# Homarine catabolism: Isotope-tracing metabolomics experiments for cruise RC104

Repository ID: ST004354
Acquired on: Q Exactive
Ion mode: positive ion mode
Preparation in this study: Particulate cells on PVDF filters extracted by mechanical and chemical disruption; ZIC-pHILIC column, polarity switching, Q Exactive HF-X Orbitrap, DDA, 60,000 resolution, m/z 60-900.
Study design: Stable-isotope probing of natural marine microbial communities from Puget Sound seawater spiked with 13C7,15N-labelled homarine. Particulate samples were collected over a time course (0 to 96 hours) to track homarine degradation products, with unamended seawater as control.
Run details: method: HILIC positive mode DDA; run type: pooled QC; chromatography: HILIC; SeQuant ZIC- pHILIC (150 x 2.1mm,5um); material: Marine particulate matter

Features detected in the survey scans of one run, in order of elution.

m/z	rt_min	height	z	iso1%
361.9188	24.00	1.4e4	-	-
144.0766	24.00	1.3e4	-	-
199.9959	24.00	9.4e3	-	-
156.0767	24.00	9.2e3	-	-
77.0089	24.02	1.4e4	-	-
101.0382	24.02	1.2e4	-	-
542.9399	24.02	1.2e4	-	-
208.9668	24.02	1.1e4	-	-
257.1526	24.02	1.0e4	-	-
184.0316	24.02	9.1e3	-	-
159.9745	24.02	9.1e3	-	-
134.9988	24.04	3.7e4	-	-
178.0228	24.04	1.9e4	-	-
95.0400	24.04	1.3e4	-	-
161.0130	24.04	1.1e4	-	-
285.9741	24.04	1.1e4	-	-
236.0738	24.07	4.6e4	-	-
104.9080	24.07	3.7e4	-	-
334.0891	24.07	3.1e4	-	-
150.9763	24.07	2.2e4	-	-
206.9337	24.07	2.1e4	-	-
305.9613	24.07	1.7e4	-	-
160.0621	24.07	1.5e4	-	-
262.0491	24.07	1.5e4	-	-
133.9665	24.07	1.4e4	-	-
91.0279	24.07	1.1e4	-	-
137.0499	24.07	1.1e4	-	-
214.2542	24.07	1.1e4	-	-
116.9885	24.07	1.1e4	-	-
133.0972	24.07	7.9e3	-	-
198.0093	24.08	3.3e4	-	-
111.5410	24.08	1.6e4	-	-
261.9717	24.08	1.2e4	-	-
152.1279	24.08	1.0e4	-	-
89.0601	24.08	1.0e4	-	-
289.9838	24.11	2.2e4	-	-
307.9558	24.11	1.8e4	-	-
128.0192	24.11	1.7e4	-	-
161.0588	24.11	1.4e4	-	-
108.0810	24.11	1.4e4	-	-
319.1147	24.11	1.3e4	-	-
198.0548	24.11	1.2e4	-	-
198.0115	24.11	1.1e4	-	-
101.0217	24.11	9.5e3	-	-
230.0644	24.11	9.5e3	-	-
104.0494	24.13	1.8e4	-	-
178.0139	24.13	1.1e4	-	-
202.0046	24.13	9.8e3	-	-
187.1262	24.13	9.6e3	-	-
156.9825	24.15	4.8e4	-	-
74.9759	24.15	1.5e4	-	-
148.9433	24.15	1.4e4	-	-
112.0507	24.15	1.4e4	-	-
224.9871	24.15	1.4e4	-	-
112.0997	24.15	1.1e4	-	-
390.9391	24.15	9.6e3	-	-
269.9736	24.18	1.4e4	-	-
132.1018	24.18	1.2e4	-	-
237.0007	24.18	1.2e4	-	-
97.0845	24.18	1.2e4	-	-
71.0691	24.18	1.0e4	-	-
91.0547	24.18	9.7e3	-	-
222.0237	24.18	9.3e3	-	-
130.0610	24.18	9.3e3	-	-
137.0559	24.18	8.1e3	-	-
184.0748	24.19	3.4e4	-	-
142.0479	24.19	2.9e4	-	-
214.9015	24.19	2.2e4	-	-
100.0508	24.19	1.9e4	-	-
92.0373	24.19	1.6e4	-	-
117.0510	24.19	1.6e4	-	-
100.0400	24.19	1.5e4	-	-
345.9153	24.19	1.3e4	-	-
117.1388	24.19	1.0e4	-	-
144.0333	24.19	9.9e3	-	-
114.0402	24.19	8.0e3	-	-
239.9638	24.21	4.6e4	-	-
125.0709	24.21	3.6e4	-	-
221.0231	24.21	3.3e4	-	-
183.0781	24.21	2.8e4	-	-
156.9905	24.21	2.2e4	-	-
112.0758	24.21	1.7e4	-	-
303.9586	24.21	1.2e4	-	-
202.9968	24.21	1.2e4	-	-
98.0604	24.21	1.1e4	-	-
233.1213	24.21	9.7e3	-	-
278.9098	24.21	9.5e3	-	-
267.9761	24.24	3.9e4	-	-
236.9531	24.24	2.8e4	-	-
327.9433	24.24	1.6e4	-	-
204.9420	24.24	1.2e4	-	-
186.1851	24.24	1.2e4	-	-
131.0814	24.26	2.8e4	-	-
302.9246	24.26	2.5e4	-	-
368.8963	24.26	1.9e4	-	-
181.9941	24.26	1.7e4	-	-
223.9529	24.26	1.5e4	-	-
223.0207	24.26	1.5e4	-	-
214.1468	24.26	1.4e4	-	-
241.1543	24.26	1.2e4	-	-
100.0872	24.26	1.2e4	-	-
328.9039	24.28	2.4e4	-	-
172.9582	24.28	2.3e4	-	-
311.9658	24.28	2.2e4	-	-
112.0619	24.28	1.8e4	-	-
283.9536	24.28	1.7e4	-	-
225.9837	24.28	1.6e4	-	-
183.0806	24.28	1.5e4	-	-
304.9364	24.28	1.4e4	-	-
237.9538	24.28	1.3e4	-	-
257.1526	24.28	1.0e4	-	-
279.1587	24.28	9.2e3	-	-
289.9579	24.30	2.3e4	-	-
96.0448	24.30	1.6e4	-	-
170.9252	24.30	1.2e4	-	-
377.8782	24.30	1.2e4	-	-
223.9864	24.32	4.2e4	-	-
95.5459	24.32	2.4e4	-	-
190.1072	24.32	1.7e4	-	-
224.9498	24.32	1.7e4	-	-
226.0528	24.32	1.3e4	-	-
197.9719	24.32	1.3e4	-	-
180.9974	24.32	1.2e4	-	-
179.9634	24.32	1.0e4	-	-
196.9731	24.35	2.5e4	-	-
221.9865	24.35	1.6e4	-	-
177.0545	24.35	1.4e4	-	-
97.0400	24.35	1.2e4	-	-
179.9966	24.37	4.2e4	-	-
79.0184	24.37	2.4e4	-	-
88.0236	24.37	2.0e4	-	-
494.8214	24.37	1.6e4	-	-
115.0503	24.37	1.5e4	-	-
219.9891	24.39	5.0e4	-	-
164.0334	24.41	3.3e4	-	-
436.8445	24.41	2.1e4	-	-
236.8968	24.41	1.9e4	-	-
164.1361	24.41	1.9e4	-	-
199.1691	24.41	1.2e4	-	-
262.9092	24.41	1.2e4	-	-
333.0551	24.41	1.1e4	-	-
88.1125	24.41	1.1e4	-	-
286.9240	24.44	4.1e4	-	-
125.0707	24.44	3.3e4	-	-
84.0449	24.44	2.1e4	-	-
114.9680	24.45	2.7e4	-	-
92.5415	24.45	1.8e4	-	-
614.7844	24.45	1.6e4	-	-
139.0977	24.45	1.4e4	-	-
288.9239	24.47	4.5e4	-	-
218.9550	24.47	4.5e4	-	-
178.9625	24.47	3.9e4	-	-
261.9458	24.47	3.3e4	-	-
142.0142	24.47	2.5e4	-	-
316.0435	24.47	2.2e4	-	-
61.0421	24.47	1.9e4	-	-
233.1225	24.47	1.6e4	-	-
327.9173	24.47	1.3e4	-	-
181.0431	24.47	1.3e4	-	-
165.0302	24.48	3.6e4	-	-
141.0175	24.48	2.5e4	-	-
304.2477	24.48	2.4e4	-	-
229.0720	24.48	2.2e4	-	-
194.9401	24.48	1.8e4	-	-
155.9942	24.48	1.4e4	-	-
550.8244	24.48	1.3e4	-	-
138.9827	24.50	3.6e4	-	-
128.1183	24.50	3.2e4	-	-
232.1126	24.50	3.1e4	-	-
166.0127	24.50	2.5e4	-	-
115.0867	24.50	2.0e4	-	-
127.0477	24.50	1.7e4	-	-
214.0316	24.50	1.6e4	-	-
285.9274	24.52	3.5e4	-	-
116.0819	24.52	3.5e4	-	-
180.9893	24.52	2.9e4	-	-
141.1384	24.52	2.1e4	-	-
164.0361	24.52	2.1e4	-	-
366.8758	24.52	1.7e4	-	-
124.0106	24.52	1.4e4	-	-
129.3326	24.54	3.9e4	-	-
137.0820	24.54	2.8e4	-	-
188.9787	24.54	2.5e4	-	-
139.9629	24.54	2.3e4	-	-
349.8809	24.54	1.7e4	-	-
376.8775	24.55	4.3e4	-	-
392.8550	24.55	3.9e4	-	-
310.9058	24.55	3.4e4	-	-
141.9960	24.55	2.9e4	-	-
300.9041	24.55	2.8e4	-	-
352.8955	24.55	2.1e4	-	-
177.9761	24.55	1.7e4	-	-
180.9637	24.57	5.2e4	-	-
131.1178	24.57	3.3e4	-	-
654.7777	24.57	3.0e4	-	-
246.9317	24.57	2.9e4	-	-
217.1067	24.57	1.7e4	-	-
89.0714	24.59	3.3e4	-	-
206.9143	24.59	3.2e4	-	-
214.9020	24.59	2.8e4	-	-
351.8990	24.59	2.4e4	-	-
129.0896	24.61	3.7e4	-	-
548.8136	24.61	2.7e4	-	-
123.9855	24.61	2.2e4	-	-
186.9119	24.63	5.0e4	-	-
91.0421	24.63	4.4e4	-	-
81.5210	24.63	3.2e4	-	-
103.5512	24.63	3.2e4	-	-
111.0555	24.63	3.1e4	-	-
100.0396	24.63	1.9e4	-	-
163.9961	24.64	3.7e4	-	-
438.8644	24.64	3.3e4	-	-
232.1155	24.64	3.1e4	-	-
126.0774	24.66	2.7e4	-	-
112.0620	24.66	2.4e4	-	-
75.0640	24.67	4.2e4	-	-
418.8673	24.67	2.4e4	-	-
114.0663	24.68	4.9e4	-	-
125.0710	24.68	4.2e4	-	-
144.1381	24.68	3.9e4	-	-
232.1127	24.68	3.9e4	-	-
213.2813	24.68	3.6e4	-	-
205.9347	24.68	3.4e4	-	-
170.0268	24.68	3.4e4	-	-
458.8266	24.68	3.1e4	-	-
128.8497	24.68	3.0e4	-	-
92.0439	24.68	2.4e4	-	-
333.9010	24.70	3.3e4	-	-
60.0644	24.70	3.2e4	-	-
749.7981	24.70	3.1e4	-	-
123.6636	24.70	2.4e4	-	-
71.0297	24.71	5.4e4	-	-
603.8129	24.71	4.4e4	-	-
391.8652	24.71	3.5e4	-	-
62.9916	24.71	2.8e4	-	-
227.9702	24.73	5.2e4	-	-
612.8311	24.73	5.2e4	-	-
93.0218	24.73	4.4e4	-	-
403.8705	24.73	3.2e4	-	-
488.8687	24.73	3.2e4	-	-
62.9732	24.73	3.1e4	-	-
528.8559	24.75	5.0e4	-	-
94.0655	24.75	4.6e4	-	-
233.9889	24.75	3.8e4	-	-
90.0553	24.76	4.4e4	-	-
228.9405	24.76	3.9e4	-	-
110.0715	24.76	3.6e4	-	-
245.9272	24.76	3.3e4	-	-
142.0974	24.78	5.0e4	-	-
113.0711	24.78	4.5e4	-	-
102.0552	24.78	4.1e4	-	-
164.9619	24.78	4.1e4	-	-
235.8516	24.78	4.0e4	-	-
542.8472	24.78	3.3e4	-	-
109.0762	24.78	2.5e4	-	-
484.8947	24.79	4.8e4	-	-
99.0556	24.79	4.8e4	-	-
608.7932	24.79	4.3e4	-	-
710.8118	24.79	4.1e4	-	-
652.7569	24.79	3.3e4	-	-
844.7750	24.81	4.2e4	-	-
508.8347	24.82	4.3e4	-	-
125.0706	24.82	3.9e4	-	-
425.8522	24.84	5.3e4	-	-
637.7810	24.84	4.3e4	-	-
645.8070	24.84	4.0e4	-	-
105.9878	24.85	3.3e4	-	-
254.9320	24.85	3.3e4	-	-
742.7427	24.87	4.6e4	-	-
128.9336	24.87	4.0e4	-	-
454.8420	24.87	3.9e4	-	-
123.6639	24.87	3.7e4	-	-
234.0767	24.87	3.0e4	-	-
823.7956	24.88	3.0e4	-	-
210.0581	24.89	4.6e4	-	-
106.0460	24.89	3.1e4	-	-
541.8122	24.94	4.9e4	-	-
